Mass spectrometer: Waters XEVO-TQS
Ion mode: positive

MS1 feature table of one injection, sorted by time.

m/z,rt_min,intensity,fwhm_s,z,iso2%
131.632,0.36,3.3e7,14,-,-
131.568,0.36,3.3e7,14,-,-
132.465,0.36,3.1e7,14,-,-
121.386,0.36,1.6e7,10,-,-
138.100,0.39,1.2e7,14,-,-
156.223,0.42,2.7e7,8,-,-
147.706,0.42,2.1e7,12,-,-
156.351,0.42,2.0e7,12,-,-
156.415,0.42,1.7e7,12,-,-
138.164,0.42,1.1e7,16,-,-
156.095,0.46,2.5e7,16,-,-
155.967,0.46,2.3e7,12,-,-
156.287,0.46,2.1e7,14,-,-
155.839,0.46,2.1e7,12,-,-
156.159,0.46,2.1e7,16,-,-
156.031,0.46,2.0e7,18,-,-
155.711,0.46,1.9e7,12,-,-
155.903,0.46,1.9e7,18,-,-
155.775,0.46,1.8e7,12,-,-
155.647,0.46,1.6e7,16,-,-
155.583,0.46,1.3e7,16,-,-
110.179,0.46,1.2e7,16,-,-
109.987,0.46,1.1e7,16,-,-
110.371,0.46,1.0e7,10,-,-
109.923,0.46,1.0e7,10,-,-
110.243,0.46,1.0e7,14,-,-
110.307,0.46,9.9e6,16,-,-
136.947,0.49,1.3e8,18,-,-
137.011,0.49,1.3e8,18,-,-
136.883,0.49,1.2e8,18,-,-
137.204,0.49,1.2e8,18,-,-
137.139,0.49,1.2e8,18,-,-
136.819,0.49,1.2e8,18,-,-
137.075,0.49,1.2e8,18,-,-
137.268,0.49,1.2e8,18,-,-
136.691,0.49,1.1e8,18,-,-
136.755,0.49,1.1e8,18,-,-
137.332,0.49,9.8e7,18,-,-
136.627,0.49,9.7e7,18,-,-
307.342,0.49,2.1e7,8,-,-
137.588,0.49,1.6e7,14,-,-
137.780,0.49,1.3e7,14,-,-
137.972,0.49,1.3e7,14,-,-
138.228,0.49,1.2e7,20,-,-
137.844,0.49,1.1e7,14,-,-
138.036,0.49,1.1e7,16,-,-
110.051,0.49,9.9e6,16,-,-
110.115,0.49,8.7e6,16,-,-
137.396,0.53,9.3e7,18,-,-
136.563,0.53,7.5e7,18,-,-
137.460,0.53,6.3e7,18,-,-
136.499,0.53,4.7e7,18,-,-
137.524,0.53,2.9e7,20,-,-
136.435,0.53,2.7e7,14,-,-
268.988,0.53,2.0e7,10,-,-
268.924,0.53,1.7e7,18,-,-
136.371,0.53,1.7e7,14,-,-
136.179,0.53,1.5e7,14,-,-
269.436,0.53,1.4e7,12,-,-
135.923,0.53,1.3e7,14,-,-
135.859,0.53,1.3e7,12,-,-
291.335,0.53,1.2e7,8,-,-
135.987,0.53,1.2e7,10,-,-
137.908,0.53,1.2e7,14,-,-
136.051,0.53,1.2e7,10,-,-
137.716,0.53,1.1e7,14,-,-
137.652,0.53,1.1e7,16,-,-
153.918,0.53,1.0e7,8,-,-
135.731,0.53,9.8e6,12,-,-
138.292,0.53,9.4e6,20,-,-
276.288,0.53,8.9e6,27,-,-
276.095,0.53,7.5e6,33,-,-
276.031,0.53,7.4e6,14,-,-
152.829,0.56,2.2e7,10,-,-
153.021,0.56,2.2e7,8,-,-
152.957,0.56,2.1e7,12,-,-
153.149,0.56,2.0e7,12,-,-
152.893,0.56,1.9e7,12,-,-
153.213,0.56,1.9e7,12,-,-
152.637,0.56,1.8e7,10,-,-
153.277,0.56,1.8e7,10,-,-
152.765,0.56,1.7e7,10,-,-
153.085,0.56,1.7e7,12,-,-
153.341,0.56,1.7e7,14,-,-
152.701,0.56,1.6e7,10,-,-
153.405,0.56,1.3e7,10,-,-
154.046,0.56,1.1e7,12,-,-
153.469,0.56,1.1e7,8,-,-
117.223,0.56,1.1e7,31,-,-
117.031,0.56,8.5e6,20,-,-
117.159,0.59,8.9e6,24,-,-
116.903,0.59,8.7e6,22,-,-
79.823,0.63,2.7e7,8,-,-
73.739,0.63,4.6e6,33,-,-
162.627,0.63,4.3e6,10,-,-
123.563,0.66,8.4e7,14,-,-
124.075,0.66,6.6e7,12,-,-
123.947,0.66,6.5e7,12,-,-
124.011,0.66,6.3e7,12,-,-
123.819,0.66,6.0e7,14,-,-
123.883,0.66,5.9e7,12,-,-
124.268,0.66,5.9e7,12,-,-
123.755,0.66,5.8e7,12,-,-
124.139,0.66,5.6e7,12,-,-
123.627,0.66,5.6e7,12,-,-
124.204,0.66,5.4e7,12,-,-
123.691,0.66,5.4e7,12,-,-
124.332,0.66,5.1e7,14,-,-
124.396,0.66,4.3e7,12,-,-
79.759,0.66,3.6e7,8,-,-
80.079,0.66,3.5e7,12,-,-
80.015,0.66,3.4e7,10,-,-
80.143,0.66,3.2e7,16,-,-
79.951,0.66,3.2e7,10,-,-
79.887,0.66,3.1e7,10,-,-
80.207,0.66,3.1e7,8,-,-
80.271,0.66,3.0e7,8,-,-
80.335,0.66,2.9e7,8,-,-
79.695,0.66,2.7e7,8,-,-
124.460,0.66,2.6e7,16,-,-
96.090,0.66,2.3e7,10,-,-
79.631,0.66,2.1e7,10,-,-
80.399,0.66,2.0e7,8,-,-
95.898,0.66,1.8e7,8,-,-
96.154,0.66,1.7e7,12,-,-
95.770,0.66,1.5e7,8,-,-
96.282,0.66,1.5e7,10,-,-
95.962,0.66,1.5e7,10,-,-
79.567,0.66,1.5e7,12,-,-
96.218,0.66,1.5e7,12,-,-
95.705,0.66,1.4e7,8,-,-
96.026,0.66,1.4e7,14,-,-
95.834,0.66,1.4e7,16,-,-
96.346,0.66,1.3e7,8,-,-
124.524,0.66,1.3e7,12,-,-
170.183,0.66,6.0e6,10,-,-
457.230,0.70,1.1e7,8,-,-
457.038,0.70,1.1e7,8,-,-
456.910,0.70,1.0e7,8,-,-
457.166,0.70,8.6e6,8,-,-
74.315,0.73,4.8e6,29,-,-
161.346,0.73,4.4e6,67,-,-
160.834,0.76,6.2e6,43,-,-
203.034,0.76,5.9e6,18,-,-
291.207,0.76,5.1e6,12,-,-
203.290,0.76,4.8e6,20,-,-
204.186,0.76,4.7e6,12,-,-
177.163,0.76,4.2e6,20,-,-
203.994,0.76,4.1e6,12,-,-
86.996,0.80,5.7e6,55,-,-
102.366,0.80,4.8e6,53,-,-
87.316,0.80,4.2e6,43,-,-
385.009,0.83,3.4e7,8,-,-
385.265,0.83,3.4e7,10,-,-
385.137,0.83,3.4e7,10,-,-
384.945,0.83,3.3e7,10,-,-
385.073,0.83,3.3e7,10,-,-
385.393,0.83,3.2e7,8,-,-
384.817,0.83,3.2e7,8,-,-
384.881,0.83,3.2e7,10,-,-
385.201,0.83,3.0e7,10,-,-
385.329,0.83,2.8e7,10,-,-
384.753,0.83,2.7e7,10,-,-
384.625,0.83,2.4e7,8,-,-
385.457,0.83,2.4e7,10,-,-
385.521,0.83,2.3e7,10,-,-
385.585,0.83,1.9e7,10,-,-
385.649,0.83,1.8e7,10,-,-
385.713,0.83,1.3e7,10,-,-
384.561,0.83,1.3e7,10,-,-
385.777,0.83,9.3e6,8,-,-
385.969,0.83,8.8e6,10,-,-
386.289,0.83,6.2e6,10,-,-
293.192,0.83,5.1e6,22,-,-
120.873,0.83,4.5e6,12,-,-
384.689,0.87,2.8e7,10,-,-
166.213,0.87,2.4e7,10,-,-
166.021,0.87,2.2e7,8,-,-
165.957,0.87,2.0e7,10,-,-
166.277,0.87,2.0e7,8,-,-
165.829,0.87,2.0e7,10,-,-
166.085,0.87,2.0e7,8,-,-
166.149,0.87,1.9e7,10,-,-
165.700,0.87,1.8e7,8,-,-
165.893,0.87,1.8e7,8,-,-
166.341,0.87,1.7e7,10,-,-
165.764,0.87,1.7e7,10,-,-
166.405,0.87,1.5e7,10,-,-
166.469,0.87,1.3e7,8,-,-
165.572,0.87,1.3e7,10,-,-
165.636,0.87,1.2e7,10,-,-
121.194,0.87,6.7e6,12,-,-
102.110,0.87,6.6e6,59,-,-
160.962,0.87,6.1e6,92,-,-
160.770,0.87,6.0e6,47,-,-
121.066,0.87,5.3e6,16,-,-
161.410,0.87,4.8e6,18,-,-
121.130,0.87,4.8e6,12,-,-
84.114,0.87,4.4e6,45,-,-
84.050,0.93,5.2e6,39,-,-
